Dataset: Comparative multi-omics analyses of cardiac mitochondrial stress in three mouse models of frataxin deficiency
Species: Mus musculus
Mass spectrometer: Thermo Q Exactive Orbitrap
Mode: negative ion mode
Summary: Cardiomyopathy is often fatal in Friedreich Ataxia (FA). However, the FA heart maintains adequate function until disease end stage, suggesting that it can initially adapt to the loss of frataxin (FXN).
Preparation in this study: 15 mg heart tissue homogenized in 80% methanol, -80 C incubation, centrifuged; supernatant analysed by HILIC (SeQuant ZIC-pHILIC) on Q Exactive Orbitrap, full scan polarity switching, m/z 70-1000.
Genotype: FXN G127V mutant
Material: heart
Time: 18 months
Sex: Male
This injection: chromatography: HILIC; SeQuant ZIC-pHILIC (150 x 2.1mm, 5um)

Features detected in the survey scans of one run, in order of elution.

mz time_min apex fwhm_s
351.035 7.30 4.0e4 10
617.144 7.30 3.0e4 15
365.050 7.30 2.9e4 21
514.215 7.30 2.4e4 6
615.094 7.30 2.3e4 14
177.047 7.30 1.7e4 29
352.051 7.32 8.7e4 20
431.079 7.32 6.8e4 23
325.032 7.32 6.6e4 21
306.156 7.32 5.5e4 15
507.065 7.32 4.3e4 23
639.139 7.32 3.8e4 16
491.088 7.32 3.6e4 20
202.029 7.32 3.0e4 6
203.029 7.32 2.3e4 130
410.087 7.32 2.0e4 20
327.029 7.32 1.8e4 21
417.322 7.32 1.7e4 32
132.092 7.32 1.5e4 10
401.018 7.32 1.2e4 6
192.990 7.32 1.2e4 9
82.954 7.35 9.8e4 20
191.078 7.35 2.4e4 11
130.083 7.35 1.9e4 11
153.067 7.35 1.5e4 55
169.025 7.35 1.5e4 41
138.067 7.35 1.3e4 16
108.974 7.35 1.1e4 29
119.030 7.37 1.9e4 151
201.113 7.37 1.8e4 86
149.946 7.37 1.8e4 42
274.981 7.39 5.0e4 18
212.090 7.39 3.6e4 15
147.066 7.39 3.5e4 17
84.951 7.39 3.4e4 20
276.978 7.39 1.8e4 12
432.083 7.39 1.4e4 13
167.932 7.41 5.8e4 18
589.069 7.41 2.0e4 9
149.045 7.41 1.7e4 17
407.035 7.41 1.6e4 16
130.060 7.41 1.2e4 10
137.940 7.41 1.1e4 14
488.163 7.43 2.5e4 14
272.099 7.43 2.4e4 13
169.929 7.43 2.4e4 15
288.076 7.43 1.9e4 10
177.048 7.43 1.7e4 30
152.071 7.43 1.6e4 8
256.971 7.43 1.5e4 16
250.145 7.43 1.2e4 17
109.001 7.45 1.8e4 13
131.054 7.45 1.6e4 66
166.993 7.45 1.5e4 9
163.999 7.45 1.5e4 19
141.012 7.45 1.4e4 14
127.076 7.47 1.2e4 12
181.009 7.49 2.9e4 34
292.140 7.49 1.5e4 17
181.072 7.49 1.3e4 14
193.062 7.49 1.2e4 28
188.046 7.49 1.2e4 6
91.029 7.49 1.1e4 8
132.982 7.52 5.8e4 35
305.023 7.52 3.3e4 54
215.082 7.52 2.3e4 17
185.057 7.52 1.5e4 30
174.019 7.52 1.2e4 19
381.009 7.54 7.8e4 40
223.020 7.54 7.6e4 42
523.020 7.54 3.0e4 21
141.011 7.54 2.0e4 45
128.039 7.54 1.8e4 46
159.041 7.54 1.3e4 23
125.044 7.54 1.3e4 78
109.009 7.54 1.2e4 10
99.006 7.56 9.0e4 40
246.981 7.56 2.0e4 42
101.981 7.56 1.4e4 12
359.014 7.58 9.3e4 34
365.031 7.58 6.3e4 31
374.992 7.58 5.6e4 35
441.017 7.58 5.6e4 22
463.012 7.58 3.4e4 21
204.000 7.58 3.3e4 41
256.996 7.58 3.2e4 34
456.995 7.58 3.1e4 25
301.980 7.58 2.9e4 37
343.037 7.58 2.1e4 34
538.997 7.58 1.8e4 14
425.040 7.58 1.7e4 17
352.104 7.58 1.5e4 14
447.034 7.60 2.3e4 35
236.992 7.60 2.3e4 40
338.998 7.60 1.9e4 37
170.082 7.60 1.6e4 10
168.013 7.60 1.6e4 10
216.087 7.60 1.5e4 32
166.025 7.60 1.4e4 16
150.948 7.60 1.1e4 16
258.984 7.63 2.3e4 41
286.003 7.63 1.7e4 26
383.983 7.63 1.4e4 14
138.028 7.63 1.3e4 30
128.018 7.63 1.2e4 8
119.025 7.65 2.0e4 28
204.970 7.65 1.4e4 10
112.988 7.67 6.5e4 47
150.001 7.67 6.2e4 76
202.987 7.67 4.2e4 129
109.008 7.67 2.6e4 37
192.103 7.67 1.6e4 21
340.987 7.67 1.2e4 16
187.061 7.67 1.1e4 13
261.029 7.69 6.1e4 14
103.036 7.69 5.6e4 9
221.024 7.69 3.1e4 42
140.072 7.69 1.7e4 14
218.999 7.69 1.6e4 51
185.043 7.71 1.1e5 14
196.028 7.71 7.0e4 13
220.996 7.71 5.0e4 102
149.989 7.71 4.0e4 26
237.008 7.71 1.9e4 44
200.041 7.71 1.9e4 13
261.041 7.71 1.5e4 6
185.030 7.71 1.5e4 9
107.025 7.71 1.3e4 17
302.099 7.73 5.9e4 14
226.057 7.73 3.0e4 15
103.067 7.73 2.8e4 15
103.012 7.73 2.7e4 12
103.045 7.73 2.4e4 15
93.009 7.73 2.0e4 17
234.098 7.73 1.8e4 166
155.010 7.73 1.8e4 34
343.032 7.73 1.8e4 8
285.085 7.75 5.1e4 15
245.051 7.75 3.5e4 14
361.072 7.75 2.4e4 15
278.055 7.75 2.4e4 14
152.071 7.75 1.2e4 9
160.999 7.75 1.1e4 13
201.035 7.78 7.9e4 14
178.978 7.78 2.6e4 41
209.066 7.78 2.4e4 17
256.019 7.78 2.2e4 35
312.112 7.78 2.0e4 8
283.078 7.78 1.8e4 10
215.073 7.78 1.8e4 6
345.094 7.78 1.6e4 13
417.322 7.78 1.2e4 12
258.075 7.80 1.1e5 13
222.098 7.80 1.0e5 17
190.036 7.80 8.3e4 50
228.009 7.80 5.2e4 24
187.010 7.80 2.9e4 138
372.058 7.80 2.6e4 14
175.025 7.80 1.9e4 47
128.040 7.80 1.9e4 39
166.993 7.80 1.5e4 10
145.041 7.80 1.5e4 39
277.144 7.80 1.4e4 21
144.038 7.80 1.4e4 18
145.062 7.80 1.2e4 23
306.033 7.82 6.2e4 13
388.036 7.82 3.0e4 14
206.002 7.82 2.2e4 15
292.031 7.82 2.2e4 37
103.004 7.82 1.9e4 42
470.038 7.82 1.9e4 12
225.086 7.82 1.9e4 13
111.028 7.82 1.5e4 17
137.967 7.82 1.4e4 18
233.021 7.84 3.5e4 17
260.072 7.84 2.9e4 13
125.900 7.84 1.9e4 17
137.010 7.84 1.8e4 37
188.035 7.84 1.8e4 151
234.976 7.84 1.7e4 12
179.014 7.84 1.4e4 40
138.067 7.84 1.4e4 10
152.012 7.84 1.3e4 14
202.014 7.84 1.3e4 14
125.047 7.84 1.2e4 14
230.047 7.86 9.3e4 14
290.055 7.86 5.4e4 14
255.019 7.86 5.2e4 40
144.045 7.86 1.8e4 30
454.061 7.86 1.5e4 6
158.126 7.86 1.3e4 15
160.061 7.88 9.8e4 13
232.046 7.88 1.3e4 19
209.056 7.88 1.1e4 20
201.057 7.90 3.4e4 5
170.833 7.90 2.1e4 40
83.014 7.90 1.8e4 46
112.012 7.90 1.6e4 44
263.013 7.90 1.4e4 31
149.946 7.93 2.0e4 51
177.048 7.93 1.7e4 12
97.029 7.93 1.7e4 148
127.076 7.93 1.6e4 20
163.999 7.93 1.5e4 18
114.030 7.95 2.0e4 151
136.015 7.95 2.0e4 41
173.118 7.95 1.5e4 51
125.900 7.95 1.4e4 10
89.045 7.97 9.6e4 9
100.012 7.97 1.8e4 42
471.027 7.97 1.4e4 6
243.062 7.99 1.0e5 15
121.944 7.99 3.8e4 49
419.035 7.99 2.6e4 5
359.027 8.01 9.5e4 22
281.051 8.01 4.8e4 16
405.002 8.01 2.6e4 9
313.051 8.01 2.3e4 12
293.055 8.01 2.1e4 10
191.035 8.01 2.1e4 41
419.048 8.01 1.8e4 10
119.947 8.03 1.0e5 84
329.016 8.03 9.0e4 13
389.037 8.03 6.2e4 16
138.031 8.03 5.7e4 16
217.011 8.03 5.1e4 18
248.017 8.03 4.6e4 20
163.040 8.03 4.5e4 156
232.037 8.03 4.0e4 13
373.060 8.03 3.8e4 17
139.033 8.03 3.5e4 11
280.067 8.03 3.5e4 20
395.042 8.03 3.3e4 11
411.019 8.03 2.6e4 25
308.038 8.03 2.5e4 10
435.013 8.03 2.4e4 20
206.991 8.03 1.4e4 9
114.024 8.03 1.4e4 8
187.048 8.05 1.0e5 17
87.020 8.05 4.6e4 5
154.026 8.05 4.2e4 21
148.980 8.05 4.0e4 15
203.014 8.05 3.5e4 8
278.027 8.05 3.4e4 10
121.031 8.05 3.0e4 170
441.030 8.05 1.3e4 17
300.112 8.05 1.2e4 6
86.025 8.07 3.1e4 7
146.983 8.09 1.1e5 20
169.025 8.09 1.3e4 5
293.033 8.11 5.0e4 9
449.046 8.11 1.8e4 14
133.031 8.11 1.4e4 12
157.025 8.11 1.3e4 21
202.041 8.13 7.5e4 16
174.002 8.13 7.3e4 20
112.015 8.13 5.6e4 130
168.066 8.13 1.3e4 7
126.998 8.16 1.0e5 15
146.082 8.16 9.9e4 14
296.073 8.16 7.7e4 15
269.054 8.16 7.0e4 12
189.046 8.16 5.9e4 21
143.046 8.16 4.7e4 24
112.053 8.16 2.5e4 7
117.021 8.16 1.8e4 6
171.015 8.18 9.6e4 26
313.039 8.18 7.8e4 28
343.049 8.18 5.6e4 21
222.969 8.18 4.3e4 22
162.056 8.18 1.2e4 10
89.013 8.20 1.1e5 21
233.078 8.20 9.7e4 14
128.072 8.20 7.4e4 16
300.112 8.20 3.2e4 5
94.990 8.22 5.8e4 242
130.042 8.22 5.2e4 146
283.041 8.22 3.2e4 19
255.108 8.22 3.0e4 7
186.992 8.26 5.5e4 24
206.991 8.26 2.3e4 7
523.020 8.26 2.2e4 22
471.027 8.26 1.3e4 12
136.891 8.28 4.0e4 16
180.030 8.28 3.4e4 131
405.002 8.28 2.7e4 14
137.986 8.28 2.4e4 15
170.833 8.28 2.1e4 6
201.049 8.28 1.6e4 14
299.091 8.30 5.3e4 11
203.050 8.30 3.4e4 11
182.009 8.30 3.3e4 17
140.968 8.30 3.2e4 9
389.025 8.30 3.1e4 11
161.010 8.30 2.7e4 16
169.050 8.30 2.2e4 7
201.053 8.32 1.1e5 12
253.031 8.32 9.5e4 79
225.098 8.32 5.2e4 10
228.000 8.32 4.4e4 15
274.961 8.32 3.6e4 15
150.042 8.32 2.4e4 21
228.072 8.32 2.1e4 14
356.964 8.32 1.9e4 10
216.997 8.32 1.2e4 16
198.074 8.34 5.0e4 12
163.040 8.34 3.8e4 131
258.083 8.34 3.3e4 12
256.996 8.34 2.5e4 27
172.061 8.34 2.2e4 6
83.014 8.34 1.8e4 19
138.002 8.34 1.7e4 36
168.078 8.36 5.5e4 11
132.982 8.36 5.2e4 30
285.026 8.36 2.1e4 32
218.999 8.36 2.0e4 80
239.140 8.36 1.7e4 19
206.046 8.36 1.6e4 20
181.009 8.38 2.1e4 10
250.145 8.38 1.6e4 45
117.039 8.41 3.4e4 138
274.061 8.41 3.4e4 10
237.008 8.41 2.4e4 24
203.103 8.41 2.0e4 6
354.048 8.41 1.9e4 11
318.061 8.41 1.4e4 7
217.083 8.43 8.3e4 11
89.035 8.43 6.0e4 16
364.087 8.43 4.2e4 11
256.068 8.43 3.9e4 14
258.984 8.43 2.5e4 27
196.060 8.43 2.2e4 17
256.019 8.43 1.8e4 12
197.045 8.43 1.7e4 20
185.045 8.43 1.6e4 19
255.019 8.45 5.5e4 29
391.020 8.45 3.8e4 45
91.031 8.45 2.5e4 19
125.900 8.45 2.1e4 25
338.071 8.45 1.9e4 7
159.041 8.45 1.4e4 14
89.004 8.47 5.6e4 4
152.064 8.47 2.6e4 16
177.967 8.47 2.3e4 20
171.041 8.47 1.6e4 47
100.012 8.47 1.4e4 19
107.025 8.47 1.3e4 11
272.045 8.49 2.1e4 12
153.056 8.49 1.6e4 7
158.126 8.49 1.5e4 55
146.012 8.49 1.4e4 24
128.018 8.49 1.3e4 20
101.981 8.49 1.3e4 9
192.991 8.49 1.2e4 10
154.025 8.51 4.1e4 7
143.021 8.51 3.3e4 87
96.987 8.51 2.5e4 125
148.970 8.51 2.0e4 7
686.140 8.51 1.8e4 6
195.933 8.51 1.8e4 12
125.043 8.51 1.6e4 24
145.041 8.51 1.4e4 45
222.952 8.53 2.8e4 19
215.025 8.53 2.5e4 16
309.015 8.53 2.5e4 19
114.002 8.53 2.3e4 118
334.970 8.53 1.3e4 10
113.026 8.53 1.1e4 17
152.002 8.55 9.9e4 16
211.082 8.55 4.7e4 16
187.038 8.55 2.8e4 16
168.041 8.55 1.8e4 57
431.586 8.55 1.6e4 11
278.124 8.55 1.6e4 6
195.041 8.55 1.5e4 27
216.087 8.55 1.4e4 12
163.003 8.57 2.8e4 119
325.041 8.57 2.0e4 6
119.025 8.57 1.7e4 40
293.038 8.57 1.6e4 11
199.097 8.57 1.4e4 12
213.013 8.59 3.7e4 11
210.038 8.59 3.7e4 10
149.989 8.59 3.3e4 77
151.021 8.59 2.4e4 9
128.040 8.59 2.4e4 14
149.035 8.59 2.0e4 37
119.039 8.59 1.9e4 82
270.047 8.59 1.7e4 5
110.044 8.59 1.5e4 16
169.017 8.61 9.3e4 15
94.972 8.61 8.5e4 715
152.023 8.61 4.6e4 24
213.124 8.61 4.3e4 15
286.003 8.61 4.2e4 20
168.066 8.61 2.5e4 92
377.966 8.61 2.0e4 20
217.014 8.61 1.9e4 11
303.059 8.61 1.6e4 12
127.034 8.61 1.5e4 29
